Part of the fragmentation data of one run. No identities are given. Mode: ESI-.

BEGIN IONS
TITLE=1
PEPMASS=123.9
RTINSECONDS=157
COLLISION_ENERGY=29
59.7 4
61.1 5
61.8 100
79.5 80
90.7 2
91.7 4
92.7 3
104.0 4
104.9 19
105.8 4
123.8 40
END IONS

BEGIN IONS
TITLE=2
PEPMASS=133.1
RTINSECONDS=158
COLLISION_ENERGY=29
88.9 2
114.8 2
132.9 100
END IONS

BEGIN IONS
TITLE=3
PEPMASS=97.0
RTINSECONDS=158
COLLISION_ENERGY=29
52.6 3
96.7 100
END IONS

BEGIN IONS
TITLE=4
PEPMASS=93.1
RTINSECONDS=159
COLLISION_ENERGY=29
72.9 1
92.7 100
END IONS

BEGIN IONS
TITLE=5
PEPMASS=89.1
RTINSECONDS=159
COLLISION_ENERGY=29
71.0 1
88.8 100
END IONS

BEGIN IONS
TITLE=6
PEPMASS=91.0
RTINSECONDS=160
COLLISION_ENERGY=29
76.9 1
89.1 1
90.8 100
END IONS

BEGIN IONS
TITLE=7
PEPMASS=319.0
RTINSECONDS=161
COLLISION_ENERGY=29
122.9 3
137.8 100
139.9 2
181.9 34
183.3 11
184.0 71
257.1 5
275.1 7
301.1 7
END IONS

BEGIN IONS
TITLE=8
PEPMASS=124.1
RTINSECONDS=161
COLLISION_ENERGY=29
61.7 100
78.5 4
79.7 74
91.7 3
92.8 2
103.9 6
104.8 19
105.7 3
123.8 35
END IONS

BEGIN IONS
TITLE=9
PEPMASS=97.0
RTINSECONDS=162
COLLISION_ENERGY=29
52.7 4
96.8 100
END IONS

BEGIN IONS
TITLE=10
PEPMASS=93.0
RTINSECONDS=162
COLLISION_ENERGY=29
72.9 1
89.9 1
92.8 100
END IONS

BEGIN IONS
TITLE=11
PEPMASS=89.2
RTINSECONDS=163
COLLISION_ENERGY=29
60.9 55
76.0 100
END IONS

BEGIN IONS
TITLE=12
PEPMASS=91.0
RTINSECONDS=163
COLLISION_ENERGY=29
72.9 1
90.7 100
END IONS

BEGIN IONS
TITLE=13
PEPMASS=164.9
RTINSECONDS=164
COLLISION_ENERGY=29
60.8 3
71.6 4
73.8 7
74.9 7
75.9 4
92.8 10
100.8 6
101.8 19
102.9 7
119.0 4
120.2 6
121.0 11
132.0 4
133.0 13
135.0 6
136.3 18
137.0 26
146.9 100
147.9 11
149.0 22
149.9 5
164.9 10
END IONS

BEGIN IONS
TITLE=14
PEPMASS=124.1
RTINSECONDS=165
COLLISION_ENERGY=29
59.8 5
61.8 100
79.5 69
92.9 4
103.9 10
104.8 16
123.8 41
END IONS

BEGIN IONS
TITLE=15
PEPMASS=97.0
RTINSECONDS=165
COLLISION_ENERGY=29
52.7 3
96.9 100
END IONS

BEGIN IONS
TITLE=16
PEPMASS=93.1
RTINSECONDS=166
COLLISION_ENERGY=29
60.0 1
70.9 1
72.9 1
92.8 100
END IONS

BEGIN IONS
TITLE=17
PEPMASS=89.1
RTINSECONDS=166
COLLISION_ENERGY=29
87.9 14
88.8 100
END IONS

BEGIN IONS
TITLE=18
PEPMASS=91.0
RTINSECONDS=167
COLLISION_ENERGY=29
90.0 15
90.8 100
END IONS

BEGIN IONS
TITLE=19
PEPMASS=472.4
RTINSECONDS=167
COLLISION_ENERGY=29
228.1 3
326.0 14
454.3 100
455.3 18
END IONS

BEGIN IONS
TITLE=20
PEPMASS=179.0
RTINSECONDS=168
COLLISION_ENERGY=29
70.9 2
86.7 8
88.7 30
100.8 6
106.5 5
112.9 8
116.8 5
118.9 32
124.6 6
130.9 12
132.8 8
133.9 2
134.9 29
142.9 61
148.1 3
148.9 9
150.1 3
158.9 3
160.7 100
161.7 3
163.9 2
179.0 5
END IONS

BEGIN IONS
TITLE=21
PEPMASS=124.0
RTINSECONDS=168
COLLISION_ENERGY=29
59.7 5
61.1 6
61.8 100
79.0 12
79.7 57
90.6 2
91.8 7
92.9 3
104.0 8
104.9 15
105.9 4
123.9 33
END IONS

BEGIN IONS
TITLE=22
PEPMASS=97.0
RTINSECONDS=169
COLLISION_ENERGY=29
52.7 3
96.7 100
END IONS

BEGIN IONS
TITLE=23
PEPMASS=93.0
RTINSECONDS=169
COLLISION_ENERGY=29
60.9 1
92.7 100
END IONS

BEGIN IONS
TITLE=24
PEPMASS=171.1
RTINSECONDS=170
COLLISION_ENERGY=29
72.9 1
123.0 1
123.9 1
125.0 4
125.9 1
127.0 9
152.0 3
152.9 19
154.0 14
171.0 100
END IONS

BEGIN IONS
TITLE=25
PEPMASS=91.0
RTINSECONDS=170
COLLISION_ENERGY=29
71.0 1
71.9 1
73.0 1
90.8 100
END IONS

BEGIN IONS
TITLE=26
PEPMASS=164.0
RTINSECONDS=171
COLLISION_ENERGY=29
59.7 97
71.9 3
90.9 5
100.9 6
101.9 5
117.0 2
118.9 11
119.9 3
121.0 16
131.0 8
131.9 9
132.9 12
133.9 3
134.9 7
136.0 10
145.0 3
145.9 2
146.9 100
148.0 11
148.9 23
164.0 89
END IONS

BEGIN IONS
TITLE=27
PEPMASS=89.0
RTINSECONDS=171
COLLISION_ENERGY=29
70.9 1
88.7 100
END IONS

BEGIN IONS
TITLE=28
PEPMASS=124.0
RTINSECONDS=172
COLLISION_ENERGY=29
59.8 6
60.6 3
61.6 100
79.6 72
90.8 3
91.8 7
92.9 3
103.9 10
104.8 19
105.9 4
123.9 29
END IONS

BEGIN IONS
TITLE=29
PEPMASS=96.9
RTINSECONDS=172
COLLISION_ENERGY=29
52.7 3
96.8 100
END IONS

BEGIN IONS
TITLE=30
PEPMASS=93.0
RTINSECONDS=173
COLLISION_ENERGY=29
73.0 1
73.9 1
92.8 100
END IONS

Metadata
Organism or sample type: Nicotiana tabacum
Material: leaf
Strain: White Burley
Method: LC-MS negative ion mode, Thermo LTQ
Title: M-CMV infected Nicotiana tabacum
Accession: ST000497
